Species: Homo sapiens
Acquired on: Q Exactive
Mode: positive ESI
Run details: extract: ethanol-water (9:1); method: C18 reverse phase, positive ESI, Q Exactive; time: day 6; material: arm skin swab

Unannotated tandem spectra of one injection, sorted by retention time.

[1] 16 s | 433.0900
w (≤ 10 %): m/z 104.9923 / 147.0029 / 185.0422 / 207.0246 / 313.0378
m (10–50 %): m/z 90.0550 / 203.0527 / 267.0451 / 366.1092
s (> 50 %): m/z 365.1057

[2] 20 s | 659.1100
w (≤ 10 %): m/z 196.9530 / 298.9776 / 365.1052
m (10–50 %): m/z 214.9622 / 317.0853 / 334.9985 / 419.0259
s (> 50 %): m/z 316.9860 / 359.0047 / 479.0410

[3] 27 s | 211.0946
w (≤ 10 %): m/z 56.9654 / 97.0648 / 150.0636 / 167.0704 / 189.0076
m (10–50 %): m/z 105.0336
s (> 50 %): m/z 87.0442 / 126.0551 / 149.0599 / 211.0941

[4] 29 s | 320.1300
w (≤ 10 %): m/z 97.0286 / 110.0317 / 127.0391 / 142.0584 / 145.0496 / 157.0501
m (10–50 %): m/z 85.0286 / 161.0187
s (> 50 %): m/z 109.0285 / 141.0547

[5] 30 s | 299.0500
w (≤ 10 %): m/z 89.0597 / 133.0861 / 162.0222 / 299.0469
m (10–50 %): m/z 173.0123 / 191.0226
s (> 50 %): m/z 161.0187

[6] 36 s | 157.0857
m (10–50 %): m/z 69.0703 / 71.0495 / 97.0649 / 106.9920 / 111.0805 / 125.0026 / 139.0754
s (> 50 %): m/z 97.0285 / 99.0441 / 157.0839

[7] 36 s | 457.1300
w (≤ 10 %): m/z 74.0969 / 227.9058 / 239.0893
m (10–50 %): m/z 241.1050
s (> 50 %): m/z 140.0683 / 457.1241

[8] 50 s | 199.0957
m (10–50 %): m/z 128.9508 / 153.0911 / 163.0755 / 181.0858
s (> 50 %): m/z 95.0492 / 99.0441 / 123.0440 / 135.0804 / 139.0754 / 199.0944

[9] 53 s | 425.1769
w (≤ 10 %): m/z 133.0907 / 138.9196 / 172.1170 / 210.0825 / 311.2559
m (10–50 %): m/z 140.0687 / 209.0789 / 240.0925 / 425.1786
s (> 50 %): m/z 239.0890

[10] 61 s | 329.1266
w (≤ 10 %): m/z 125.0960 / 161.0482 / 169.0166
m (10–50 %): m/z 199.0639 / 217.0751 / 312.1198
s (> 50 %): m/z 187.0278 / 205.0383 / 311.1156 / 329.1256

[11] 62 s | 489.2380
w (≤ 10 %): m/z 140.0685 / 169.0176 / 199.0638 / 217.0754 / 312.1189
m (10–50 %): m/z 187.0277 / 205.0384 / 311.1154 / 330.1306
s (> 50 %): m/z 329.1269

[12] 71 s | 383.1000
w (≤ 10 %): m/z 85.0286 / 97.0285
m (10–50 %): m/z 140.0679 / 157.0497 / 181.0839 / 185.0425 / 221.0418 / 226.1143
s (> 50 %): m/z 225.1102 / 383.0946

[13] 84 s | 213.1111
m (10–50 %): m/z 107.0855 / 131.0855 / 135.0803 / 149.0962 / 151.0754 / 153.0910 / 177.0910
s (> 50 %): m/z 169.0859 / 195.1015 / 213.1098

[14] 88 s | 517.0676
w (≤ 10 %): m/z 210.9685 / 252.9786 / 265.9881 / 314.9949
m (10–50 %): m/z 264.9792 / 283.1494 / 325.0018 / 345.0040 / 476.0406
s (> 50 %): m/z 343.9981

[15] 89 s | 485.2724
w (≤ 10 %): m/z 128.1073 / 283.1197 / 285.1627 / 302.1957
m (10–50 %): m/z 139.0392 / 226.1131 / 284.1548
s (> 50 %): m/z 102.0914 / 225.1101 / 283.1511

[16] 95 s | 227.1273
m (10–50 %): m/z 99.0441 / 109.0648 / 109.1013 / 123.0804 / 125.0598 / 125.0961 / 151.0755 / 151.1117 / 167.0703
s (> 50 %): m/z 227.1257

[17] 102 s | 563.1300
m (10–50 %): m/z 98.9754 / 167.0703 / 177.0072 / 185.0118 / 201.0072 / 403.0916
s (> 50 %): m/z 158.9966 / 219.0178 / 237.0282 / 517.1221

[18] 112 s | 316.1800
w (≤ 10 %): m/z 95.0491 / 99.0441 / 129.0656 / 130.0499 / 153.0908 / 211.1444 / 316.1765
m (10–50 %): m/z 105.0335 / 150.0631
s (> 50 %): m/z 149.0598

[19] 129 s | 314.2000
w (≤ 10 %): m/z 99.0441 / 109.0648 / 127.1116 / 133.0648 / 191.1066
m (10–50 %): m/z 105.0335 / 125.0596 / 151.0390 / 209.1172
s (> 50 %): m/z 149.0598

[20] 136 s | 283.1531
m (10–50 %): m/z 71.0495 / 95.0855 / 135.0804 / 165.0910 / 183.1017 / 207.1016 / 247.1326 / 265.1423
s (> 50 %): m/z 99.0441 / 283.1515

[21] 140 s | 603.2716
w (≤ 10 %): m/z 246.0728 / 264.0837 / 307.1507 / 441.1521
m (10–50 %): m/z 85.0649 / 227.0588 / 263.0800 / 416.1675
s (> 50 %): m/z 245.0695 / 415.1640

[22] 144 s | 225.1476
w (≤ 10 %): m/z 71.0495 / 95.0492 / 99.0441 / 123.0804 / 137.0961 / 165.1275 / 167.1067
m (10–50 %): m/z 149.0961 / 207.1380
s (> 50 %): m/z 225.1463

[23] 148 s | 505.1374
w (≤ 10 %): m/z 163.0280 / 268.0570
m (10–50 %): m/z 179.0014 / 197.0121 / 215.0228 / 285.0640 / 296.0516 / 313.0588
s (> 50 %): m/z 267.0537 / 295.0483

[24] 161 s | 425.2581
m (10–50 %): m/z 95.0493 / 95.0856 / 99.0442 / 107.0854 / 109.0649 / 111.0806 / 123.0805 / 125.0960 / 230.0551
s (> 50 %): m/z 425.2565

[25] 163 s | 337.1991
w (≤ 10 %): m/z 93.0700 / 99.0440 / 107.0855 / 109.0649 / 123.0806 / 125.0962 / 135.0804 / 143.1070 / 319.1893
s (> 50 %): m/z 337.1980

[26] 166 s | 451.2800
w (≤ 10 %): m/z 93.0699 / 107.0857 / 123.0802 / 227.1277 / 245.1375 / 393.2292
m (10–50 %): m/z 99.0440 / 125.0961 / 335.1829
s (> 50 %): m/z 451.2739

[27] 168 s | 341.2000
s (> 50 %): m/z 99.0441 / 107.0855 / 109.0648 / 125.0961 / 127.0752 / 127.1117 / 135.0803 / 153.0911 / 155.1067 / 167.1068

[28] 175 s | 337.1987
w (≤ 10 %): m/z 93.0699 / 95.0855 / 99.0442 / 107.0858 / 109.0649 / 121.1013 / 123.0803 / 125.0960 / 319.1890
s (> 50 %): m/z 337.1979

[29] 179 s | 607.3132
w (≤ 10 %): m/z 287.1161 / 388.2089 / 607.3114
m (10–50 %): m/z 229.0747 / 269.1057 / 333.1731 / 351.1844 / 370.1983 / 387.2053
s (> 50 %): m/z 369.1949

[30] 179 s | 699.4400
w (≤ 10 %): m/z 247.0838 / 269.1069 / 333.1722 / 351.1846 / 353.2314 / 388.2080
m (10–50 %): m/z 229.0744 / 370.1979 / 387.2057
s (> 50 %): m/z 369.1947
